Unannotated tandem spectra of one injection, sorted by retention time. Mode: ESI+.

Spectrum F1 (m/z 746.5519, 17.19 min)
81.013 68
217.104 999
218.106 133
226.947 86
251.236 110
563.503 263
564.510 142
565.499 79
680.406 65
709.366 67

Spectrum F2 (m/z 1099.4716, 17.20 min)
226.953 60
362.943 57
467.448 55
557.020 61
569.228 999
569.956 69
570.229 308
571.231 225
572.223 102
690.069 55

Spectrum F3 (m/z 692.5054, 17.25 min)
195.000 81
327.287 91
347.213 95
468.317 82
551.501 999
552.501 365
552.626 85
553.513 122
688.482 92
690.426 87

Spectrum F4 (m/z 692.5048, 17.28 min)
95.082 198
151.137 93
245.043 91
311.291 93
551.500 999
552.501 633
553.508 198
554.501 99
661.379 104
690.292 97

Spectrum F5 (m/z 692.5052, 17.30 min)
128.950 58
137.129 59
173.021 55
268.265 82
433.214 55
450.290 60
551.500 999
552.504 397
553.336 58
553.510 267

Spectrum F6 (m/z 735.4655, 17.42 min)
226.949 804
261.150 631
266.260 563
315.153 528
430.918 700
453.311 999
514.411 551
590.513 918
629.657 597
732.489 528

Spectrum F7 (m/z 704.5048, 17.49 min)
110.112 91
146.069 97
158.963 192
226.954 203
239.226 104
294.280 166
423.863 102
510.828 95
563.501 999
564.510 422

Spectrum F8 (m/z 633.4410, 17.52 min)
155.036 707
226.946 860
237.789 722
279.147 819
294.941 999
304.975 749
409.284 652
430.908 944
566.417 749
599.354 791

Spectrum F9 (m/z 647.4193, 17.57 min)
108.018 766
197.893 571
226.953 999
229.053 584
278.183 545
347.225 545
351.861 753
369.303 662
379.055 869
443.286 532

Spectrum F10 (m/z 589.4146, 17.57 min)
173.079 999
174.083 396
298.929 491
348.661 396
367.690 431
413.202 396
475.820 379
509.083 457
557.310 396
587.422 431

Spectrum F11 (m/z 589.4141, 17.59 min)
131.892 252
141.163 295
173.078 999
232.212 262
236.162 305
237.151 247
305.866 276
563.115 290
585.881 271
587.539 338

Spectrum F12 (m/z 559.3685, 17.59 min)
173.079 792
217.106 829
277.168 829
295.105 829
347.311 697
356.950 754
473.453 980
489.062 735
522.951 924
557.428 999

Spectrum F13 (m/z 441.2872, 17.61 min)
264.276 595
286.928 645
371.161 872
376.329 759
377.132 607
386.254 772
438.229 999
439.248 645
439.289 999
439.386 708

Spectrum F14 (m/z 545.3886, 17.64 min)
155.070 733
173.084 716
193.020 816
282.277 949
325.697 666
399.190 683
411.230 766
420.223 882
475.433 699
543.323 999

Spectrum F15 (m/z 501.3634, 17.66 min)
158.967 633
202.894 619
226.951 999
249.165 662
326.125 605
335.078 633
416.233 816
467.291 830
475.190 591
497.810 605

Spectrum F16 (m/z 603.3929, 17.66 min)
122.094 717
196.001 615
205.097 602
226.953 628
305.858 730
328.935 653
515.362 628
536.582 704
544.309 679
557.413 999

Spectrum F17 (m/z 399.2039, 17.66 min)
135.111 81
173.078 75
226.948 107
299.152 75
309.229 75
321.315 97
355.338 79
396.150 93
397.307 137
399.210 999

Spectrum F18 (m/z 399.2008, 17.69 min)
133.033 867
158.956 999
213.037 716
289.909 698
342.983 735
357.151 848
376.818 924
380.311 829
397.257 754
397.423 905

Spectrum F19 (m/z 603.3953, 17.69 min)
129.985 872
158.104 835
198.103 799
218.101 890
226.946 999
236.128 854
242.157 927
272.197 999
325.277 799
601.460 799

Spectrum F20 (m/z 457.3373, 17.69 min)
174.007 419
184.889 366
211.755 384
277.934 500
288.143 348
329.141 401
393.224 348
422.380 384
455.278 999
455.309 830

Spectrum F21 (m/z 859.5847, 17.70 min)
180.117 81
200.959 84
210.092 92
441.295 999
442.298 255
443.307 138
553.253 141
560.882 92
751.768 90
855.548 162

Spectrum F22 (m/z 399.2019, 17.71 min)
151.123 964
152.067 706
159.117 706
238.099 999
265.960 913
296.368 758
301.139 758
304.127 792
352.792 706
397.297 982

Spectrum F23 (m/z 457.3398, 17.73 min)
140.988 686
173.071 640
241.146 702
311.292 686
344.756 655
393.233 999
417.287 686
423.802 655
425.188 796
455.275 702

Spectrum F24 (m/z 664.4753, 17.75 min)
282.733 111
311.292 217
312.305 133
328.307 103
383.132 95
429.085 130
523.359 99
523.475 999
524.311 97
524.478 305

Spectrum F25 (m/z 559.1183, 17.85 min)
192.203 483
197.963 548
388.142 526
419.996 494
484.189 601
490.115 483
516.340 515
555.860 569
557.147 580
557.364 999

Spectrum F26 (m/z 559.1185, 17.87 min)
158.964 593
173.075 895
218.916 593
223.067 662
249.152 697
422.732 709
537.870 593
548.890 581
556.845 686
557.352 999

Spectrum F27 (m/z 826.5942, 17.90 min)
192.136 103
221.178 418
222.177 210
236.161 108
250.178 380
266.172 130
408.307 999
409.311 241
410.317 100
441.291 465

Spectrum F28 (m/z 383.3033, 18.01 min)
184.898 779
290.968 762
296.251 830
326.205 762
354.199 830
363.717 965
369.204 999
372.170 745
378.858 745
381.294 796

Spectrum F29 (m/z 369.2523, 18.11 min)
116.875 784
144.979 829
149.024 661
277.201 738
301.216 999
305.156 661
319.297 738
333.845 645
366.733 707
367.023 692

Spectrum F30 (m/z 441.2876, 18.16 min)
173.084 796
212.082 949
254.149 881
321.333 898
340.360 999
343.035 830
373.260 846
374.457 813
391.757 796
397.276 864

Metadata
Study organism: Microbial and fungal isolates from lichen
Mass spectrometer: maXis
Preparation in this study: Agar plugs extracted with 4:1 ethyl acetate-methanol plus 0.1% TFA, sonicated, dried, resuspended in acetonitrile; UHPLC Kinetex C18 with water/acetonitrile formic acid gradient, maXis Q-TOF, ESI positive, data-dependent MS/MS.
Sample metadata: material: agar culture extract
Dataset: Lichen isolates
